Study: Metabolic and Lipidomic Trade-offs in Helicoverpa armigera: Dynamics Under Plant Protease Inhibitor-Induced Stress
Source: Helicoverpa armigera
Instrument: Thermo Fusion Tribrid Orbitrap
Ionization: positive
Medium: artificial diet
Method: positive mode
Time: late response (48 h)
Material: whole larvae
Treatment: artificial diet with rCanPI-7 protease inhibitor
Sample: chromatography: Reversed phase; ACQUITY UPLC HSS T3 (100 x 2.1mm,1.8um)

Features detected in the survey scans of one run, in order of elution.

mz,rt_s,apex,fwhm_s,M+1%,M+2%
577.869,757,7.8e4,9,-,-
423.362,757,7.5e4,11,-,-
606.583,759,5.1e5,13,42,-
666.568,759,3.7e5,14,44,-
634.575,759,1.3e5,14,-,-
634.511,759,1.1e5,20,-,-
624.593,761,9.1e5,13,45,-
588.572,761,5.1e5,11,47,-
826.634,761,2.7e5,32,-,-
947.776,761,1.6e5,25,-,-
788.562,762,4.1e5,16,47,-
658.575,762,3.6e5,14,47,-
854.668,762,2.0e5,13,66,-
802.569,762,1.9e5,16,-,-
646.575,762,1.4e5,13,-,-
591.535,762,8.9e4,11,-,-
626.573,764,1.2e6,13,37,-
933.717,764,7.5e5,22,72,-
789.577,764,6.3e5,16,-,-
832.654,764,4.5e5,14,47,-
197.153,764,3.6e5,18,-,-
631.528,764,3.4e5,13,36,-
804.657,764,3.4e5,9,-,-
782.606,764,2.7e5,16,-,-
811.629,764,2.5e5,14,-,-
197.404,764,1.9e5,16,-,-
799.100,764,1.6e5,9,-,-
925.712,764,1.4e5,16,-,-
197.406,764,1.1e5,18,-,-
716.522,764,1.1e5,16,-,-
801.604,764,6.4e4,7,-,-
788.583,766,9.8e5,14,45,-
594.546,766,9.8e5,24,-,-
823.631,766,8.5e5,15,48,-
616.565,766,8.2e5,14,43,-
746.607,766,7.2e5,11,43,-
826.573,766,3.7e5,13,38,-
799.608,766,3.5e5,14,82,-
788.672,766,3.4e5,16,-,-
766.656,766,2.9e5,13,63,-
788.549,766,2.6e5,18,44,-
197.156,766,2.2e5,18,-,-
907.701,766,1.9e5,40,-,-
795.101,766,1.4e5,11,-,-
807.571,766,1.3e5,27,-,-
820.621,766,1.1e5,18,-,-
774.557,766,1.1e5,15,-,-
769.620,766,1.1e5,13,-,-
463.487,766,1.0e5,14,-,-
817.616,766,9.5e4,9,-,-
881.686,766,9.1e4,22,-,-
623.580,766,8.8e4,14,-,-
331.284,766,8.2e4,11,-,-
788.660,768,9.9e5,18,-,-
794.604,768,8.5e5,13,59,-
811.101,768,4.5e5,9,-,-
633.508,768,3.5e5,16,-,-
793.619,768,2.3e5,7,-,-
740.640,768,2.1e5,14,52,-
868.559,768,2.1e5,11,-,-
782.093,768,1.9e5,16,-,-
804.551,768,1.7e5,18,65,-
795.225,768,1.7e5,16,-,-
946.574,768,1.6e5,15,-,-
810.091,768,1.4e5,16,-,-
870.555,768,1.2e5,13,-,-
710.629,768,1.1e5,13,-,-
600.505,768,1.1e5,18,-,-
798.093,768,1.1e5,13,-,-
353.232,768,8.0e4,16,-,-
277.216,768,7.8e4,20,-,-
652.588,770,7.6e5,16,53,-
849.608,770,3.9e5,11,47,-
796.110,770,3.0e5,13,31,-
295.227,770,1.4e5,59,-,-
917.595,770,1.3e5,13,-,-
670.578,770,1.3e5,11,-,-
445.288,770,1.2e5,35,-,-
757.559,770,8.9e4,60,-,-
824.106,770,8.0e4,11,-,-
701.548,771,7.4e5,9,33,-
659.523,771,4.9e5,11,46,-
862.630,771,2.6e5,11,57,-
354.409,771,2.4e5,47,-,-
657.544,771,2.4e5,11,-,-
466.499,771,2.0e5,13,-,-
723.604,771,1.8e5,7,-,-
890.745,771,1.2e5,38,-,-
626.609,773,5.5e5,13,40,-
668.656,773,4.7e5,13,51,-
595.550,773,4.6e5,24,19,-
682.635,773,4.4e5,11,40,-
295.263,773,3.7e5,18,-,-
568.530,773,2.9e5,22,39,-
883.701,773,2.5e5,26,61,-
768.630,773,1.5e5,13,-,-
695.656,773,1.1e5,9,-,-
648.630,773,9.9e4,11,-,-
857.684,773,8.5e4,15,-,-
602.588,775,1.1e6,11,51,10
593.599,775,7.8e5,13,42,9
620.599,775,6.4e5,11,47,-
1188.035,775,3.3e5,9,70,-
721.595,775,2.7e5,13,36,-
632.598,775,1.5e5,20,49,-
293.248,777,1.2e6,15,-,-
687.515,777,8.6e5,17,44,13
341.305,777,7.7e5,11,24,-
878.747,777,7.6e5,13,-,-
902.745,777,7.5e5,17,56,-
597.546,777,7.5e5,9,49,-
608.598,777,7.1e5,13,44,-
716.641,777,5.6e5,15,47,-
313.274,777,5.4e5,13,22,-
635.502,777,5.4e5,15,-,-
755.504,777,2.6e5,17,-,-
908.735,777,2.5e5,11,-,-
599.502,777,2.4e5,33,-,-
590.588,777,2.0e5,9,-,-
882.718,777,1.6e5,17,-,-
852.730,777,1.5e5,17,-,-
685.538,777,1.3e5,9,-,-
856.703,777,1.2e5,28,-,-
311.185,777,1.1e5,85,-,-
791.664,779,1.0e6,17,64,17
605.551,779,6.0e5,11,37,-
758.223,779,5.4e5,13,68,46
877.729,779,3.4e5,15,-,-
623.562,779,2.9e5,13,-,-
508.546,779,2.7e5,11,-,-
661.518,779,2.3e5,11,-,-
642.568,779,1.9e5,22,-,-
927.726,779,1.5e5,17,-,-
896.757,779,1.3e5,9,77,-
810.698,779,1.3e5,11,-,-
784.683,781,1.2e6,11,56,-
922.772,781,4.8e5,17,67,25
698.256,781,1.9e5,11,-,-
832.704,783,4.9e5,15,49,-
782.604,783,2.8e5,13,-,-
668.583,783,2.6e5,13,42,-
948.787,783,1.6e5,17,74,-
756.507,783,1.2e5,15,-,-
553.520,783,9.8e4,11,-,-
671.559,784,7.5e5,15,40,-
338.342,784,6.7e5,120,-,-
610.614,784,4.5e5,13,39,-
596.562,784,3.7e5,27,39,-
692.620,784,3.6e5,8,46,-
319.284,784,2.9e5,94,-,-
957.788,784,2.1e5,25,-,-
904.602,784,1.9e5,24,-,-
806.604,784,1.2e5,9,-,-
952.709,784,1.1e5,26,-,-
714.535,784,9.1e4,11,-,-
693.582,784,8.9e4,25,-,-
465.143,784,8.5e4,62,-,-
687.533,784,7.4e4,8,-,-
741.603,784,7.3e4,19,-,-
640.624,786,8.1e5,15,53,-
783.637,786,3.8e5,19,-,-
628.375,786,3.4e5,18,-,-
892.761,786,2.5e5,21,58,-
1056.674,786,2.2e5,18,-,-
662.607,786,1.8e5,13,-,-
552.572,786,1.4e5,9,-,-
625.597,786,1.2e5,13,-,-
1030.658,786,1.2e5,11,-,-
916.761,786,8.8e4,32,-,-
858.719,788,7.5e5,27,-,-
406.329,788,1.7e5,40,-,-
1035.614,788,1.1e5,9,-,-
874.787,788,9.2e4,40,-,-
661.538,790,6.4e5,14,46,-
820.620,790,1.7e5,10,41,-
1061.629,790,1.7e5,14,-,-
960.785,790,1.6e5,8,-,-
897.716,790,1.5e5,34,53,-
684.650,790,1.2e5,8,-,-
925.747,790,1.0e5,10,-,-
742.539,790,8.8e4,38,-,-
744.593,792,6.9e5,12,57,-
889.690,792,6.0e5,12,69,-
776.617,792,5.6e5,27,-,-
654.603,792,3.5e5,12,48,-
825.646,792,3.3e5,16,52,-
644.596,792,3.1e5,12,40,-
659.559,792,2.4e5,10,-,-
815.662,792,2.4e5,8,-,-
795.635,792,2.1e5,16,-,-
918.777,792,1.9e5,38,73,-
951.706,792,1.4e5,23,-,-
874.693,792,1.1e5,12,-,-
925.690,792,1.1e5,23,69,-
672.593,794,1.2e6,12,32,-
828.649,794,9.1e5,34,40,16
859.722,794,6.4e5,21,-,-
777.621,794,4.9e5,16,16,-
824.614,794,4.3e5,12,47,-
863.674,794,4.0e5,14,42,-
